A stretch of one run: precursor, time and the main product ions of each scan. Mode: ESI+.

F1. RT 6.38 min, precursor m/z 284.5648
# m/z	intensidade
161.897	57
183.985	100
191.189	76
194.086	88
215.199	20
224.165	71
237.217	78
241.190	98
247.230	67
255.074	59
263.137	63
264.132	88
269.272	51

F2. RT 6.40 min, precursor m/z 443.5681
# m/z	intensidade
170.975	20
195.125	19
222.978	24
260.132	19
318.160	34
329.985	21
357.007	19
362.342	21
363.311	100
383.162	21
395.266	19
397.214	21
421.344	22
427.241	20

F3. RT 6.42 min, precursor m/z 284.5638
# m/z	intensidade
118.091	64
125.097	75
135.107	100
163.148	71
187.061	73
192.935	100
193.992	93
233.850	86
237.144	71
265.142	69
267.226	56
276.241	64
278.726	73
282.302	73

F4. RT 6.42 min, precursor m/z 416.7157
# m/z	intensidade
123.118	36
136.921	42
151.032	39
237.055	46
290.683	48
292.858	39
297.273	100
333.132	48
335.418	42
361.105	41
373.300	38
392.179	38
394.179	42
397.343	42

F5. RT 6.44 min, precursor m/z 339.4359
# m/z	intensidade
142.940	100
192.835	93
229.019	78
279.221	63
301.132	67
323.255	50

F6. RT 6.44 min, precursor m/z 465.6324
# m/z	intensidade
154.084	7
179.166	8
226.055	6
342.166	7
359.220	8
376.227	7
378.979	7
385.290	100
386.297	36
388.302	9
406.165	8
423.197	7
424.183	8
426.139	8

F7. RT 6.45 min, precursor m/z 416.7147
# m/z	intensidade
136.923	23
154.929	25
195.018	22
297.274	100
298.294	21
300.285	29
334.129	25
351.150	25
351.984	24
355.914	21
369.160	47
380.743	27
387.179	26
414.208	29

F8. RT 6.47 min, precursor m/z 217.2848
# m/z	intensidade
91.880	71
92.903	69
137.142	55
151.859	53
151.943	27
152.913	100
162.975	76
186.979	92
187.088	26
196.996	55
201.178	63

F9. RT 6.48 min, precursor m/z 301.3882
# m/z	intensidade
98.048	73
145.101	25
188.831	100
193.961	83
209.998	90
212.238	85
223.207	92
241.109	73
256.216	96
270.740	90
279.936	56
299.172	69

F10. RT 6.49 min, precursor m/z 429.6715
# m/z	intensidade
111.086	48
193.922	45
261.777	41
297.125	40
302.146	43
304.099	41
309.274	100
310.315	51
324.334	45
342.136	41
378.139	45
393.302	42
397.239	41
406.747	41

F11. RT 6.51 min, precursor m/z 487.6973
# m/z	intensidade
115.963	15
133.084	22
155.073	13
239.148	27
310.271	13
351.178	13
406.178	13
407.334	100
408.342	28
410.342	14
435.235	14
447.169	13
485.285	53
485.789	26

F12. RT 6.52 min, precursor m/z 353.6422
# m/z	intensidade
99.067	65
112.993	61
156.992	54
181.171	60
197.166	68
204.016	62
218.177	56
226.207	58
267.245	61
293.215	65
309.328	100
336.212	86
351.286	61
351.342	58

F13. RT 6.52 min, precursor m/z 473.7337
# m/z	intensidade
96.991	100
115.965	71
158.068	75
166.088	88
181.035	66
205.194	92
211.144	71
270.223	73
270.976	68
349.113	88
351.122	68
375.189	88
429.370	73
442.265	73

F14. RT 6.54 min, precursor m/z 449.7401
# m/z	intensidade
137.131	47
155.098	71
209.122	55
275.204	75
279.228	47
294.166	54
313.268	54
324.321	57
346.300	57
374.854	54
401.173	51
437.242	50
447.270	55
447.419	100

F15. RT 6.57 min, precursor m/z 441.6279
# m/z	intensidade
229.278	70
241.195	59
257.175	53
259.093	71
300.288	75
317.184	55
340.325	60
341.318	73
362.178	63
363.676	66
378.723	59
423.236	59
430.268	71
439.274	100

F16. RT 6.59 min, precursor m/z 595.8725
# m/z	intensidade
121.065	21
155.073	25
184.104	21
221.137	24
259.107	21
260.954	19
303.142	20
509.264	37
509.697	25
517.371	100
518.374	27
568.638	22
570.932	21
592.693	22

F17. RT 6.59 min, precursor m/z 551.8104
# m/z	intensidade
133.093	53
155.065	54
171.063	46
175.085	67
188.061	51
214.117	43
227.129	44
303.173	51
333.165	46
349.967	44
355.756	48
473.342	100
502.077	49
549.102	43

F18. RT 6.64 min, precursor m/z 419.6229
# m/z	intensidade
120.991	62
135.001	77
155.889	80
202.128	56
236.064	92
297.060	64
302.323	82
329.249	64
375.101	77
375.919	61
387.188	82
387.693	100
416.377	95
417.242	75

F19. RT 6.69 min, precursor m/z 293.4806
# m/z	intensidade
91.926	13
98.962	10
100.078	21
135.922	13
144.900	22
160.132	100
161.135	15
181.051	11
221.191	14
235.163	16
237.117	16
274.216	16
285.181	15
291.222	19

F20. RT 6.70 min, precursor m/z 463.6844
# m/z	intensidade
144.075	58
159.977	68
223.085	69
236.085	74
245.226	56
299.149	65
325.232	57
335.185	61
421.892	58
423.233	60
424.790	58
445.274	58
461.148	71
461.288	100

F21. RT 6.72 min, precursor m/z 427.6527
# m/z	intensidade
135.003	52
267.268	100
291.144	51
312.314	53
320.225	55
324.337	53
325.185	58
343.195	64
343.662	60
381.167	57
383.162	48
410.173	51
424.786	64
425.285	58

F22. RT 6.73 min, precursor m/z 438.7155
# m/z	intensidade
117.066	81
123.114	67
153.931	65
225.075	79
239.146	75
288.918	69
325.666	83
331.168	100
352.286	77
367.175	100
421.381	71
423.278	88
436.299	73
436.331	69

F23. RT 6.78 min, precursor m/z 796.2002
# m/z	intensidade
688.760	79
701.058	87
733.765	91
748.228	83
748.279	87
761.258	79
762.938	97
764.137	86
781.797	93
784.957	87
785.517	100
792.456	97
792.634	84
792.951	92

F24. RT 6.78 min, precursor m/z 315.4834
# m/z	intensidade
156.942	58
158.962	55
184.882	64
191.101	52
236.773	54
250.006	100
256.911	55
267.707	48
288.894	55
313.211	55

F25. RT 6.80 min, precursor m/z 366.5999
# m/z	intensidade
147.116	55
168.998	63
254.071	72
260.999	60
262.228	83
274.940	67
305.249	57
306.039	65
308.242	83
311.004	52
324.327	100
329.183	57
340.376	57
364.255	69

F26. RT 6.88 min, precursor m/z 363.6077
# m/z	intensidade
133.082	45
195.118	90
201.170	57
211.135	65
213.219	54
239.296	60
250.088	48
257.243	100
275.250	40
276.096	74
281.251	73
283.252	40
297.167	53
353.183	39

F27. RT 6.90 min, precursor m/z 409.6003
# m/z	intensidade
95.088	100
156.889	76
223.136	78
225.098	68
231.168	76
255.195	76
271.224	61
349.176	61
352.181	71
366.889	81
391.316	80
407.172	69
407.265	61
407.355	76

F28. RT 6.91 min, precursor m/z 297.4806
# m/z	intensidade
133.100	93
134.996	88
155.138	55
158.999	48
244.930	64
255.882	41
257.265	100
263.234	63
264.233	55
279.225	88
280.226	75
281.246	91
284.042	41

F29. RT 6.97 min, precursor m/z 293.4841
# m/z	intensidade
100.081	29
107.010	22
119.085	21
135.118	25
142.119	20
151.115	27
158.959	35
160.130	100
161.131	20
173.093	16
205.120	18
222.106	16
269.197	15
273.212	39

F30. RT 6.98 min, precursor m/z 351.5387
# m/z	intensidade
103.953	48
111.058	48
130.851	47
151.100	47
210.924	61
245.067	49
246.921	71
251.131	57
313.285	47
335.301	68
343.112	52
348.157	47
349.184	100
349.231	44

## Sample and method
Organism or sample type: Homo sapiens
MS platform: maXis
Material: skin swab
Clinical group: healthy
Extract: ethanol-water (1:1)
Method: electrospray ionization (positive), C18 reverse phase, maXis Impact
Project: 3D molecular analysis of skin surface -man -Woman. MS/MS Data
